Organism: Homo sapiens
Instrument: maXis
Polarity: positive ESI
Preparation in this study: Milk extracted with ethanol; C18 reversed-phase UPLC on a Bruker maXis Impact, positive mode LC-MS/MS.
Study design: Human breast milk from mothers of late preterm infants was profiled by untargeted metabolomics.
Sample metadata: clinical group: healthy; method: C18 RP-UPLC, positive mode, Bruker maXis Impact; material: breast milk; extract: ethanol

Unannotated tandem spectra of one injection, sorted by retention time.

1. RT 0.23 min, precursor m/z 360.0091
mz[191.0391]=100
mz[279.0378]=67
mz[200.0433]=51
mz[182.0343]=32
mz[261.0283]=27
mz[272.0641]=21
mz[219.0176]=19
mz[263.0587]=15
mz[201.0055]=15
mz[97.0287]=14
mz[281.0704]=14
mz[161.0278]=13
mz[158.9972]=13
mz[170.9963]=12
mz[145.0488]=12
mz[170.0324]=12
mz[321.0492]=12
mz[189.0058]=11
mz[127.0379]=10
mz[353.0932]=10
mz[163.0579]=8
mz[237.0275]=8
mz[146.0225]=7
mz[152.0234]=7
mz[177.0075]=7
mz[91.0401]=6
mz[140.0200]=6
mz[155.0278]=6

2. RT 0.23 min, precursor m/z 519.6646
mz[175.1188]=100
mz[365.1052]=21
mz[177.0863]=13
mz[381.0800]=12
mz[176.1206]=10
mz[106.0497]=8
mz[365.0642]=5
mz[261.0372]=4

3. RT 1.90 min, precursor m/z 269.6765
mz[110.0712]=100
mz[175.1199]=23
mz[86.0958]=13
mz[93.0439]=13
mz[178.1298]=12
mz[253.1643]=10
mz[112.0840]=9
mz[83.0592]=8
mz[158.0921]=8
mz[229.1537]=8
mz[185.1034]=7
mz[223.1528]=7
mz[111.0723]=7
mz[211.1442]=6
mz[156.1131]=5
mz[120.0806]=4

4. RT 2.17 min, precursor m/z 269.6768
mz[110.0710]=100
mz[175.1188]=21
mz[93.0454]=12
mz[253.1645]=9
mz[223.1562]=9
mz[86.0971]=9
mz[83.0599]=8
mz[178.1331]=8
mz[111.0728]=6
mz[185.1021]=5
mz[213.1348]=5
mz[229.1534]=4

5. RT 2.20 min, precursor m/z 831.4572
mz[831.4592]=100
mz[584.3400]=25
mz[357.1783]=20
mz[655.3831]=15
mz[485.2758]=12
mz[585.3421]=11
mz[656.3852]=10
mz[201.1242]=10
mz[229.1181]=10
mz[475.2898]=9
mz[240.1327]=7
mz[129.1014]=6
mz[257.1602]=6
mz[712.3973]=6
mz[813.4481]=6
mz[829.0338]=5
mz[101.0726]=5
mz[566.3373]=4
mz[239.1534]=4
mz[713.3980]=3
mz[627.3926]=3
mz[556.3481]=3
mz[356.2327]=3
mz[567.3281]=3
mz[486.2871]=3
mz[557.3443]=3
mz[358.1833]=3
mz[586.3297]=3

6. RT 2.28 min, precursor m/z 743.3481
mz[148.0601]=100
mz[197.1284]=36
mz[372.1773]=35
mz[225.1232]=22
mz[354.1668]=9
mz[130.0493]=9
mz[102.0549]=8
mz[373.1804]=7
mz[149.0634]=6
mz[198.1311]=4

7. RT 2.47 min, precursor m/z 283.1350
mz[120.0805]=100
mz[207.1124]=79
mz[144.0800]=18
mz[162.0872]=14
mz[70.0668]=12
mz[208.1158]=10
mz[195.0764]=8
mz[110.0725]=7
mz[217.0967]=6
mz[130.0641]=6
mz[121.0830]=6
mz[150.0548]=5
mz[235.1079]=5
mz[163.0942]=5
mz[196.0669]=5

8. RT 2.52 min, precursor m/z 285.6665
mz[110.0711]=100
mz[129.1019]=31
mz[86.0964]=23
mz[251.1501]=17
mz[178.1345]=16
mz[84.0826]=13
mz[234.1220]=12
mz[239.1143]=11
mz[201.0543]=10
mz[166.0617]=10
mz[193.1095]=9
mz[166.0980]=9
mz[223.1563]=8
mz[135.0445]=7
mz[159.0912]=6
mz[211.1148]=6
mz[176.0834]=5
mz[167.0961]=5
mz[239.1556]=5
mz[173.1248]=4
mz[93.0469]=4

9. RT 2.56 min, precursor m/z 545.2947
mz[229.1552]=100
mz[228.0977]=28
mz[210.0861]=19
mz[230.1592]=16
mz[299.1340]=9
mz[229.0988]=7
mz[153.0671]=7
mz[129.1038]=7
mz[246.1089]=7
mz[159.0742]=6
mz[131.0826]=6
mz[300.1910]=6
mz[169.0958]=5
mz[113.0714]=4
mz[281.1276]=4
mz[201.1237]=4
mz[271.1400]=4

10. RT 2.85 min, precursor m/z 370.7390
mz[136.0751]=100
mz[188.0715]=50
mz[159.0912]=36
mz[129.1024]=21
mz[132.0817]=19
mz[146.0619]=16
mz[144.0799]=12
mz[130.0640]=11
mz[137.0798]=11
mz[84.0816]=10
mz[119.0499]=10
mz[160.0968]=9
mz[86.0982]=7
mz[197.1312]=7
mz[170.0616]=6
mz[189.0753]=6
mz[131.0791]=6
mz[91.0551]=5
mz[162.0567]=5
mz[110.0720]=5
mz[70.0650]=5
mz[260.1090]=4

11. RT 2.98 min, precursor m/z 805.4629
mz[805.4623]=100
mz[350.2206]=6
mz[525.3160]=3
mz[449.2894]=2
mz[630.3661]=2
mz[256.1312]=2
mz[642.4022]=2
mz[325.2248]=2
mz[351.2238]=2
mz[624.3902]=1
mz[596.3929]=1
mz[211.1454]=1
mz[183.1495]=1
mz[526.3216]=1
mz[420.2261]=1
mz[508.2975]=1
mz[367.2484]=1
mz[369.2193]=1
mz[625.3906]=1
mz[631.3656]=1
mz[647.3956]=1
mz[803.4174]=1
mz[643.4016]=1
mz[437.2470]=1
mz[607.3596]=1
mz[217.1201]=1
mz[70.0654]=1
mz[590.3079]=1

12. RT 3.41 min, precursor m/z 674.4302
mz[433.2487]=100
mz[674.4297]=75
mz[169.0981]=67
mz[268.1671]=66
mz[265.1568]=28
mz[434.2516]=25
mz[141.1026]=18
mz[129.1028]=16
mz[269.1700]=13
mz[509.3471]=8
mz[481.3540]=8
mz[240.1723]=7
mz[170.1016]=7
mz[171.1142]=6
mz[166.0875]=6
mz[546.3320]=5
mz[266.1597]=5
mz[143.1178]=4
mz[336.1948]=4
mz[410.2807]=4

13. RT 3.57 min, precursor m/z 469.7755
mz[120.0819]=100
mz[169.0975]=42
mz[129.1024]=41
mz[136.0761]=39
mz[166.0858]=19
mz[230.1523]=18
mz[268.1666]=16
mz[343.2389]=14
mz[182.0833]=14
mz[121.0832]=14
mz[201.1223]=13
mz[141.1023]=13
mz[165.0553]=11
mz[143.1197]=10
mz[86.0968]=9
mz[84.0823]=9
mz[197.1321]=7
mz[270.1857]=7
mz[72.0828]=7
mz[183.1558]=7
mz[424.2653]=6
mz[197.1622]=6
mz[240.1732]=6
mz[325.2331]=5
mz[265.1227]=5
mz[415.2408]=5
mz[325.1923]=5
mz[226.1187]=5

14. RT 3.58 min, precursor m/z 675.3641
mz[201.1256]=100
mz[298.1433]=97
mz[316.1543]=91
mz[229.1204]=65
mz[411.2277]=57
mz[429.2387]=39
mz[247.1299]=31
mz[173.1302]=18
mz[227.1786]=16
mz[314.2081]=15
mz[86.0969]=15
mz[299.1461]=14
mz[447.2502]=14
mz[199.1821]=13
mz[129.1020]=13
mz[230.1258]=12
mz[412.2311]=10
mz[430.2426]=10
mz[202.1312]=9
mz[543.3276]=8
mz[317.1583]=8
mz[199.1094]=6
mz[215.1424]=6
mz[360.2141]=6
mz[185.1657]=6
mz[673.3608]=6
mz[197.1316]=6
mz[84.0829]=5

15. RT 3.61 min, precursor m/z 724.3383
mz[201.1249]=100
mz[357.1808]=79
mz[229.1201]=45
mz[351.1385]=35
mz[101.0717]=28
mz[246.1473]=25
mz[368.1622]=23
mz[182.0829]=20
mz[543.2618]=20
mz[478.2128]=18
mz[358.1837]=17
mz[159.0929]=17
mz[270.1283]=13
mz[287.1522]=13
mz[496.2239]=13
mz[298.1233]=12
mz[315.1467]=12
mz[202.1303]=8
mz[479.2056]=8
mz[269.1406]=7
mz[136.0767]=7
mz[352.1369]=7
mz[544.2609]=7
mz[369.1666]=6
mz[230.1225]=6
mz[357.1257]=5
mz[498.2396]=5
mz[84.0464]=5

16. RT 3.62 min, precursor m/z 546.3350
mz[169.0986]=100
mz[268.1684]=65
mz[282.1839]=61
mz[433.2496]=60
mz[546.3350]=49
mz[211.1459]=44
mz[265.1570]=28
mz[141.1032]=28
mz[381.2537]=27
mz[353.2584]=22
mz[183.1507]=20
mz[434.2525]=16
mz[171.1141]=12
mz[269.1714]=11
mz[283.1870]=11
mz[143.1190]=10
mz[170.1015]=10
mz[240.1730]=9
mz[166.0875]=9
mz[382.2573]=7
mz[212.1493]=6
mz[70.0664]=5
mz[354.2615]=5
mz[266.1606]=5
mz[336.1948]=4
mz[86.0974]=4

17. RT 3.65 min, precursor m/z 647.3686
mz[385.1759]=100
mz[201.1252]=61
mz[403.1868]=60
mz[316.1537]=50
mz[173.1299]=45
mz[203.0680]=41
mz[86.0975]=34
mz[498.2612]=25
mz[386.1790]=20
mz[245.1882]=17
mz[516.2730]=14
mz[298.1429]=14
mz[175.0728]=13
mz[332.2212]=13
mz[404.1897]=12
mz[183.1146]=11
mz[288.1577]=10
mz[470.2669]=10
mz[488.2764]=9
mz[367.1646]=9
mz[317.1564]=8
mz[499.2638]=7
mz[271.1319]=7
mz[157.0619]=6
mz[202.1278]=6
mz[296.2002]=6
mz[270.1477]=6
mz[384.2168]=5

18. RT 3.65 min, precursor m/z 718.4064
mz[274.1056]=100
mz[201.1253]=55
mz[456.2137]=51
mz[256.0950]=51
mz[359.1968]=46
mz[474.2247]=45
mz[387.1917]=32
mz[173.1295]=22
mz[569.2994]=20
mz[343.1283]=19
mz[718.4041]=19
mz[587.3058]=19
mz[316.1533]=17
mz[298.1421]=15
mz[361.1401]=14
mz[438.2020]=14
mz[385.1751]=13
mz[475.2268]=12
mz[275.1091]=12
mz[254.1518]=12
mz[457.2184]=11
mz[245.1902]=10
mz[403.1874]=10
mz[86.0971]=9
mz[332.2224]=9
mz[159.0776]=8
mz[341.1851]=8
mz[360.2010]=7

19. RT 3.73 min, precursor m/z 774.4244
mz[774.4244]=100
mz[661.3384]=6
mz[287.1528]=5
mz[120.0816]=3
mz[400.2236]=2
mz[662.3417]=2
mz[514.2846]=2
mz[497.2564]=1
mz[243.1356]=1
mz[288.1549]=1
mz[416.1983]=1
mz[358.1797]=1
mz[626.3002]=1
mz[615.3316]=1
mz[643.3297]=1
mz[262.1567]=1
mz[269.1264]=1
mz[115.0874]=1
mz[532.2950]=1
mz[515.2874]=1

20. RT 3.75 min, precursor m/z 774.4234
mz[774.4229]=100
mz[287.1524]=7
mz[661.3362]=7
mz[120.0820]=4
mz[400.2230]=3
mz[662.3394]=2
mz[514.2847]=2
mz[243.1365]=1
mz[497.2560]=1
mz[416.1947]=1
mz[288.1560]=1
mz[643.3293]=1
mz[115.0877]=1
mz[358.1824]=1
mz[269.1291]=1
mz[615.3337]=1
mz[401.2259]=1
mz[626.3024]=1
mz[262.1549]=1
mz[532.2932]=1
mz[547.2956]=1
mz[515.2851]=1
mz[486.2891]=1
mz[112.0884]=1
mz[598.3018]=1

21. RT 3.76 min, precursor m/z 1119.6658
mz[560.3353]=100
mz[411.2282]=57
mz[429.2393]=43
mz[316.1537]=42
mz[841.4575]=40
mz[201.1251]=40
mz[841.9577]=37
mz[332.2217]=33
mz[298.1427]=28
mz[561.3379]=27
mz[245.1883]=26
mz[229.1203]=23
mz[842.4601]=16
mz[719.3669]=15
mz[412.2313]=12
mz[719.8683]=11
mz[173.1302]=9
mz[542.3241]=9
mz[430.2425]=9
mz[775.9112]=8
mz[358.1646]=7
mz[776.4127]=7
mz[317.1567]=6
mz[401.2437]=6
mz[383.2326]=6
mz[333.2230]=6
mz[720.3689]=5
mz[471.2499]=5

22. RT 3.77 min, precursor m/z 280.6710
mz[201.1250]=100
mz[86.0981]=38
mz[156.1016]=25
mz[141.1033]=23
mz[229.1203]=9
mz[202.1277]=8
mz[173.1293]=8
mz[183.1139]=7
mz[138.0931]=7
mz[88.0447]=6
mz[166.0889]=6
mz[133.0601]=5
mz[238.1227]=5

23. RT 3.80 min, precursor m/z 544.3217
mz[201.1072]=100
mz[360.2002]=61
mz[229.1024]=49
mz[153.1039]=39
mz[263.1452]=30
mz[433.1934]=18
mz[211.1467]=16
mz[70.0668]=16
mz[336.1401]=13
mz[361.2014]=13
mz[202.1100]=12
mz[157.1343]=12
mz[86.0982]=12
mz[183.1519]=12
mz[104.0542]=11
mz[205.1000]=10
mz[169.0982]=8
mz[282.1848]=7
mz[129.1038]=6
mz[230.1055]=6
mz[203.1075]=5
mz[188.0712]=5
mz[185.1302]=5
mz[268.1671]=5
mz[399.1546]=5
mz[434.1976]=4
mz[247.1134]=4
mz[342.1900]=4

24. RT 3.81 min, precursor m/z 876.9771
mz[245.1884]=100
mz[755.3834]=88
mz[171.1150]=78
mz[754.8848]=75
mz[86.0980]=59
mz[143.1188]=59
mz[431.1842]=58
mz[811.4286]=56
mz[429.2021]=54
mz[542.2891]=53
mz[876.9760]=53
mz[300.1593]=51
mz[633.8237]=49
mz[811.9349]=38
mz[318.0969]=35
mz[613.2886]=34
mz[755.8825]=34
mz[399.1566]=32
mz[868.4854]=32
mz[243.1356]=31
mz[634.3235]=30
mz[631.2973]=29
mz[641.2864]=29
mz[690.3641]=28
mz[259.0929]=28
mz[516.2704]=27
mz[544.2609]=27
mz[215.1431]=26

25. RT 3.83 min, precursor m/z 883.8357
mz[572.3363]=100
mz[280.1692]=69
mz[862.4895]=68
mz[572.8378]=66
mz[205.1201]=62
mz[589.3273]=61
mz[729.4130]=57
mz[540.8022]=53
mz[753.4174]=49
mz[426.2391]=47
mz[199.1828]=47
mz[282.1836]=46
mz[753.9183]=44
mz[197.1303]=44
mz[589.8301]=43
mz[230.1153]=43
mz[183.1509]=42
mz[227.1776]=42
mz[448.2351]=42
mz[744.4139]=41
mz[211.1467]=41
mz[136.0766]=40
mz[638.8633]=39
mz[804.4504]=38
mz[341.2220]=37
mz[744.9150]=36
mz[365.2100]=35
mz[169.1350]=34

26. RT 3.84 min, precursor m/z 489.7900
mz[201.1251]=100
mz[173.1292]=21
mz[86.0978]=19
mz[156.1026]=17
mz[253.1691]=15
mz[202.1283]=14
mz[470.3146]=7
mz[141.1043]=7
mz[229.1215]=6
mz[129.1048]=6
mz[437.2570]=6
mz[183.1143]=5
mz[420.2281]=5
mz[298.1450]=4
mz[112.0882]=4
mz[182.0824]=4

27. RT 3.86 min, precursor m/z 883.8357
mz[280.1689]=100
mz[572.3316]=93
mz[199.1819]=88
mz[227.1776]=79
mz[729.4127]=74
mz[589.3279]=73
mz[183.1514]=69
mz[572.8398]=69
mz[230.1163]=68
mz[205.1198]=67
mz[862.4894]=66
mz[448.2376]=65
mz[365.2100]=65
mz[136.0767]=64
mz[169.1338]=60
mz[804.4460]=59
mz[753.4167]=55
mz[540.8011]=55
mz[211.1463]=54
mz[252.1128]=53
mz[197.1304]=51
mz[426.2397]=48
mz[341.2223]=48
mz[863.4897]=45
mz[730.4187]=44
mz[282.1856]=43
mz[86.0978]=43
mz[415.2579]=41

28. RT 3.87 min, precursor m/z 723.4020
mz[298.1417]=100
mz[316.1531]=87
mz[201.1253]=85
mz[411.2279]=83
mz[229.1211]=66
mz[429.2412]=50
mz[295.1691]=22
mz[412.2314]=21
mz[542.3232]=18
mz[227.1795]=16
mz[299.1445]=15
mz[86.0970]=15
mz[317.1575]=15
mz[314.2104]=14
mz[173.1310]=12
mz[430.2408]=11
mz[401.2462]=9
mz[230.1247]=8
mz[543.3257]=8
mz[723.4017]=8
mz[199.1840]=8
mz[383.2339]=8
mz[129.1022]=7
mz[288.1573]=7
mz[202.1280]=7
mz[296.2008]=6
mz[496.3239]=5
mz[300.1547]=5

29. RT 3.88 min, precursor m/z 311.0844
mz[156.0781]=100
mz[156.0126]=37
mz[108.0451]=33
mz[92.0504]=20
mz[311.0837]=19
mz[154.0619]=11
mz[245.1060]=10
mz[173.0602]=8
mz[155.0698]=7
mz[157.0806]=7
mz[218.0245]=6
mz[141.0545]=5

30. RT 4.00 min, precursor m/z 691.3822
mz[298.1434]=100
mz[201.1257]=98
mz[316.1548]=85
mz[411.2287]=76
mz[229.1194]=69
mz[429.2397]=42
mz[542.3237]=20
mz[86.0985]=19
mz[263.1453]=18
mz[199.1821]=17
mz[412.2354]=16
mz[299.1437]=16
mz[129.1035]=15
mz[317.1592]=14
mz[173.1314]=14
mz[314.2081]=13
mz[430.2433]=12
mz[227.1774]=11
mz[383.2348]=11
mz[401.2436]=11
mz[202.1251]=10
mz[230.1221]=10
mz[120.0821]=10
mz[150.0605]=9
mz[102.0563]=7
mz[227.1059]=6
mz[324.1949]=6
mz[543.3265]=6

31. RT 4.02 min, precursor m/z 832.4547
mz[229.1206]=100
mz[358.1653]=92
mz[245.1887]=83
mz[710.3638]=71
mz[832.4551]=70
mz[201.1256]=61
mz[710.8647]=52
mz[86.0977]=43
mz[471.2505]=41
mz[696.3655]=39
mz[766.9067]=35
mz[767.4070]=33
mz[129.1036]=30
mz[623.2755]=29
mz[711.3656]=28
mz[797.4514]=27
mz[696.8676]=27
mz[595.2797]=21
mz[599.3474]=21
mz[821.3787]=19
mz[359.1683]=19
mz[369.1809]=17
mz[767.9092]=17
mz[397.1776]=16
mz[240.1365]=16
mz[242.1890]=14
mz[230.1246]=14
mz[631.8435]=14

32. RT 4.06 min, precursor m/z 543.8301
mz[157.1349]=100
mz[120.0818]=51
mz[86.0978]=49
mz[166.0888]=45
mz[129.1026]=41
mz[169.0983]=35
mz[470.2834]=35
mz[452.2743]=29
mz[201.1102]=29
mz[270.1820]=28
mz[229.1026]=27
mz[357.1990]=26
mz[451.7671]=26
mz[433.2514]=25
mz[268.1695]=25
mz[265.1547]=21
mz[355.2278]=19
mz[319.6949]=18
mz[305.6954]=17
mz[185.1685]=17
mz[471.2890]=15
mz[153.1045]=14
mz[185.1323]=14
mz[369.2252]=13
mz[173.1315]=13
mz[211.1479]=12
mz[260.1475]=11
mz[84.0814]=10

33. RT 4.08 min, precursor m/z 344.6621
mz[110.0721]=100
mz[130.0665]=81
mz[184.0789]=78
mz[269.1640]=50
mz[107.0496]=46
mz[156.0821]=36
mz[183.0926]=36
mz[136.0747]=29
mz[179.0953]=19
mz[191.0945]=19
mz[293.1430]=18
mz[163.0876]=16
mz[85.0414]=15
mz[223.1594]=14
mz[178.1376]=13
mz[249.1387]=13
mz[185.0806]=12
mz[165.0564]=10
mz[144.0826]=9
mz[136.0515]=9
mz[164.0455]=9
mz[194.0626]=9
mz[131.0704]=9
mz[170.0651]=8
mz[166.0671]=8
mz[86.0981]=8
mz[162.0671]=8
mz[331.1214]=8

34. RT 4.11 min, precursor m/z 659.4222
mz[282.1845]=100
mz[659.4210]=94
mz[268.1688]=93
mz[169.0988]=81
mz[381.2545]=63
mz[211.1460]=48
mz[353.2580]=41
mz[546.3366]=36
mz[415.2409]=28
mz[183.1504]=22
mz[279.1753]=22
mz[528.3260]=20
mz[283.1880]=19
mz[382.2611]=17
mz[387.2460]=17
mz[247.1461]=15
mz[141.1022]=14
mz[269.1706]=13
mz[500.3301]=13
mz[547.3398]=11
mz[240.1742]=10
mz[219.1519]=9
mz[354.2597]=9
mz[120.0817]=9
mz[416.2429]=8
mz[170.1011]=8
mz[171.1130]=7
mz[529.3337]=6

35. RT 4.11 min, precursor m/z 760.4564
mz[385.1772]=100
mz[498.2626]=53
mz[403.1891]=53
mz[316.1546]=40
mz[516.2745]=37
mz[201.1272]=30
mz[629.3581]=27
mz[386.1809]=23
mz[203.0699]=22
mz[86.0981]=20
mz[499.2656]=19
mz[488.2765]=16
mz[245.1877]=14
mz[314.2095]=13
mz[470.2658]=13
mz[611.3474]=13
mz[517.2767]=12
mz[173.1284]=12
mz[404.1906]=12
mz[760.4589]=10
mz[367.1660]=9
mz[298.1431]=9
mz[601.3626]=8
mz[317.1584]=8
mz[199.1824]=8
mz[288.1583]=8
mz[227.1761]=8
mz[384.2189]=7

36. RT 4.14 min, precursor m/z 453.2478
mz[201.1256]=100
mz[129.1038]=85
mz[120.0818]=25
mz[141.1013]=21
mz[217.1360]=21
mz[169.0980]=21
mz[156.1034]=19
mz[86.0988]=18
mz[173.1284]=18
mz[166.0898]=17
mz[242.1904]=16
mz[268.1694]=13
mz[227.1061]=12
mz[202.1256]=12
mz[199.1093]=10
mz[229.1211]=10
mz[143.1223]=10
mz[276.1730]=10
mz[245.1286]=10
mz[298.1487]=9
mz[84.0833]=9
mz[394.2639]=6
mz[130.1058]=6
mz[316.1495]=5
mz[415.2430]=5
mz[359.2713]=5
mz[129.0786]=5
mz[121.0821]=5

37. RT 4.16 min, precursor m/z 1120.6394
mz[784.9539]=100
mz[1120.6410]=84
mz[785.4561]=71
mz[598.3289]=69
mz[572.3372]=68
mz[862.4896]=66
mz[896.5085]=62
mz[199.1829]=57
mz[227.1777]=56
mz[896.0061]=56
mz[426.2390]=55
mz[711.4154]=52
mz[814.4719]=44
mz[572.8405]=44
mz[485.2423]=41
mz[243.1113]=41
mz[814.9752]=39
mz[372.1555]=39
mz[298.1788]=38
mz[757.9309]=38
mz[341.2232]=38
mz[415.2612]=35
mz[863.4938]=35
mz[824.4974]=34
mz[785.9563]=34
mz[758.4333]=32
mz[1109.1279]=32
mz[897.0092]=30

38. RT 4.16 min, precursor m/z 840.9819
mz[199.1836]=100
mz[280.1686]=99
mz[205.1197]=90
mz[227.1774]=86
mz[365.2134]=75
mz[183.1519]=73
mz[136.0775]=67
mz[572.3383]=66
mz[448.2357]=62
mz[729.4139]=60
mz[169.1355]=59
mz[211.1481]=55
mz[282.1870]=54
mz[243.1124]=54
mz[197.1296]=53
mz[598.3238]=51
mz[252.1109]=49
mz[572.8400]=46
mz[519.2725]=45
mz[298.1810]=43
mz[230.1186]=42
mz[758.4327]=39
mz[711.4162]=39
mz[372.1580]=38
mz[814.9751]=38
mz[426.2373]=38
mz[814.4735]=37
mz[757.9263]=37

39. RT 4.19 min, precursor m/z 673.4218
mz[298.1432]=100
mz[201.1255]=89
mz[316.1539]=75
mz[411.2298]=73
mz[229.1204]=60
mz[429.2406]=49
mz[245.1889]=23
mz[542.3269]=22
mz[412.2323]=19
mz[299.1457]=18
mz[314.2125]=13
mz[317.1573]=12
mz[430.2408]=11
mz[173.1304]=11
mz[227.1785]=11
mz[199.1831]=10
mz[383.2335]=10
mz[202.1281]=9
mz[86.0978]=9
mz[230.1245]=8
mz[401.2438]=8
mz[514.3295]=7
mz[543.3287]=6
mz[342.2071]=5
mz[358.2753]=5
mz[246.1905]=5
mz[384.2277]=4
mz[288.1586]=4

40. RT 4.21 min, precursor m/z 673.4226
mz[298.1436]=100
mz[201.1256]=93
mz[316.1547]=75
mz[229.1206]=64
mz[411.2296]=55
mz[429.2398]=33
mz[245.1896]=19
mz[299.1450]=18
mz[173.1313]=17
mz[86.0978]=16
mz[542.3259]=13
mz[412.2329]=13
mz[199.1828]=12
mz[202.1284]=12
mz[383.2332]=11
mz[317.1575]=10
mz[314.2111]=10
mz[430.2451]=9
mz[227.1793]=9
mz[230.1229]=7
mz[401.2445]=7
mz[324.1948]=5
mz[280.1313]=5

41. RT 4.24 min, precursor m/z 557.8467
mz[201.1255]=100
mz[129.1027]=27
mz[173.1301]=18
mz[148.0623]=17
mz[298.1417]=17
mz[156.1052]=16
mz[229.1217]=14
mz[242.1915]=14
mz[316.1560]=12
mz[411.2369]=10
mz[555.3953]=10
mz[202.1288]=9
mz[86.0976]=7
mz[468.3621]=7
mz[355.2745]=7
mz[270.1860]=7
mz[284.1993]=6
mz[314.2140]=6
mz[383.2672]=5
mz[141.1019]=5
mz[542.3355]=5
mz[299.1581]=4
mz[426.3140]=4
mz[429.2404]=4

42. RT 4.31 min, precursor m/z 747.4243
mz[316.1552]=100
mz[298.1445]=99
mz[411.2302]=98
mz[201.1258]=67
mz[429.2408]=58
mz[229.1224]=55
mz[318.1863]=34
mz[542.3243]=33
mz[412.2341]=26
mz[314.2104]=23
mz[430.2437]=20
mz[86.0982]=18
mz[205.1023]=16
mz[401.2462]=12
mz[383.2307]=12
mz[317.1582]=11
mz[227.1809]=11
mz[543.3221]=10
mz[514.3356]=10
mz[524.3196]=10
mz[199.1806]=10
mz[299.1455]=9
mz[664.0531]=7
mz[188.0714]=7
mz[116.0677]=7
mz[518.3079]=6
mz[431.2529]=6
mz[433.2577]=6

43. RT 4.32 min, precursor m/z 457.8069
mz[201.1260]=100
mz[129.1027]=48
mz[86.0981]=24
mz[242.1887]=19
mz[156.1047]=17
mz[173.1289]=17
mz[229.1200]=9
mz[202.1307]=8
mz[298.1428]=8
mz[373.2835]=6
mz[141.1021]=6
mz[355.2722]=5
mz[84.0820]=5
mz[183.1177]=5
mz[224.1789]=5
mz[316.1514]=5
mz[197.1658]=5
mz[184.0950]=4
mz[155.1168]=4
mz[314.2105]=4

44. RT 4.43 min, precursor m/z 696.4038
mz[245.1161]=100
mz[200.1418]=54
mz[583.3330]=43
mz[638.3562]=20
mz[342.1859]=17
mz[228.1388]=17
mz[246.1189]=16
mz[584.3354]=15
mz[455.2681]=13
mz[358.2183]=11
mz[472.2970]=11
mz[537.3142]=9
mz[368.2126]=9
mz[639.3629]=9
mz[456.2739]=8
mz[427.2753]=8
mz[355.1657]=8
mz[86.0984]=8
mz[217.1359]=8
mz[391.2406]=8
mz[155.1211]=7
mz[343.1870]=7
mz[120.0821]=7
mz[308.2003]=7
mz[181.0962]=6
mz[314.1900]=6
mz[409.2504]=6
mz[141.1038]=6

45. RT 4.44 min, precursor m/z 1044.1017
mz[245.1166]=100
mz[827.4432]=43
mz[583.3336]=32
mz[828.4470]=21
mz[584.3353]=13
mz[455.2725]=11
mz[246.1184]=10
mz[1032.6267]=8
mz[373.1771]=8
mz[342.1866]=6
mz[829.4516]=6
mz[1033.6274]=6
mz[865.4943]=5
mz[355.1660]=5
mz[472.2982]=5

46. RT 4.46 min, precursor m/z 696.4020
mz[245.1178]=100
mz[200.1421]=50
mz[583.3313]=35
mz[342.1847]=26
mz[455.2701]=21
mz[638.3585]=20
mz[246.1193]=20
mz[427.2786]=12
mz[155.1194]=12
mz[228.1377]=12
mz[620.3494]=11
mz[70.0672]=10
mz[120.0835]=10
mz[472.2983]=9
mz[537.3128]=9
mz[86.0972]=8
mz[555.3397]=8
mz[183.1151]=8
mz[584.3344]=7
mz[314.1921]=7
mz[217.1357]=6
mz[296.2010]=6
mz[308.1961]=6
mz[358.2084]=6
mz[201.1441]=6
mz[428.2827]=5
mz[486.2684]=5
mz[409.2462]=5

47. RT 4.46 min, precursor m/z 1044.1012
mz[245.1164]=100
mz[827.4437]=40
mz[583.3333]=36
mz[828.4442]=17
mz[246.1192]=11
mz[1032.6251]=10
mz[584.3333]=9
mz[455.2743]=8
mz[373.1772]=7
mz[342.1861]=7
mz[355.1641]=7
mz[1033.6302]=6
mz[865.4918]=6
mz[472.3006]=5
mz[638.3616]=5
mz[356.1550]=5
mz[829.4520]=4

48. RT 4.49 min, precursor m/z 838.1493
mz[245.1163]=100
mz[583.3322]=40
mz[455.2699]=16
mz[827.4377]=16
mz[453.2559]=16
mz[653.3711]=16
mz[340.1674]=14
mz[638.3648]=13
mz[342.1876]=13
mz[584.3334]=13
mz[246.1181]=8
mz[654.3762]=8
mz[226.1219]=8
mz[472.2953]=8
mz[395.2744]=7
mz[636.3469]=7
mz[828.4460]=6
mz[454.2581]=6
mz[537.3038]=5
mz[296.2018]=5
mz[343.1963]=5
mz[70.0657]=5
mz[373.1790]=5
mz[555.3395]=5
mz[426.2532]=5
mz[427.2789]=5
mz[197.1312]=5
mz[540.2791]=5

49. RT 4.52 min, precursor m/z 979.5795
mz[583.3331]=100
mz[698.3995]=82
mz[455.2712]=44
mz[699.4003]=39
mz[342.1857]=37
mz[584.3361]=28
mz[226.1211]=25
mz[227.1056]=24
mz[242.1529]=17
mz[244.1336]=14
mz[638.3669]=14
mz[472.2997]=13
mz[865.4908]=13
mz[585.3362]=10
mz[456.2838]=10
mz[245.1341]=10
mz[473.3038]=10
mz[116.0727]=10
mz[486.2754]=9
mz[933.5587]=9
mz[700.3981]=8
mz[682.3915]=8
mz[427.2842]=7
mz[797.4698]=7
mz[228.1348]=6
mz[555.3357]=6
mz[858.0126]=6
mz[314.1910]=6

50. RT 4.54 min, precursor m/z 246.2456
mz[246.2458]=100
mz[228.2357]=22
mz[106.0876]=9
mz[202.2181]=6
mz[88.0778]=5

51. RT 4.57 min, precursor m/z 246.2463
mz[246.2460]=100
mz[228.2354]=15
mz[88.0765]=7
mz[106.0886]=7
mz[102.0947]=6
mz[229.2385]=5
mz[202.2246]=5
